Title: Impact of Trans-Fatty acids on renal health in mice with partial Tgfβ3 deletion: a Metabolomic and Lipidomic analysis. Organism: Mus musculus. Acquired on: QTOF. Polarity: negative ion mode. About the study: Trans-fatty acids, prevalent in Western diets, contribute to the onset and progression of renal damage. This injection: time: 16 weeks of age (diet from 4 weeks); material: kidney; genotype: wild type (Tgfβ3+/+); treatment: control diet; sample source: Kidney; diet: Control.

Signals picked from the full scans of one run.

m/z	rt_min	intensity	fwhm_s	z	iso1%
218.869	33.86	5.7e3	80	-	-
191.954	33.86	5.2e3	164	-	-
166.994	33.87	4.2e3	61	-	-
147.965	33.89	7.2e3	133	-	-
108.989	33.89	5.7e3	136	-	-
155.989	33.92	1.4e4	25	-	-
236.953	33.96	1.4e4	24	1	10
130.889	33.97	3.3e3	59	-	-
146.954	34.04	4.1e3	6	-	-
154.991	34.09	6.2e3	148	-	-
146.954	34.29	3.3e3	9	-	-
229.011	34.32	5.6e3	244	-	-
248.081	34.57	4.0e3	69	-	-
281.968	34.72	3.4e3	174	-	-
128.975	34.90	4.5e3	203	-	-
530.967	36.47	8.3e3	169	-	-
154.991	37.40	3.3e3	43	-	-
121.029	39.85	4.2e3	8	-	-
213.056	39.89	5.7e3	8	1	18
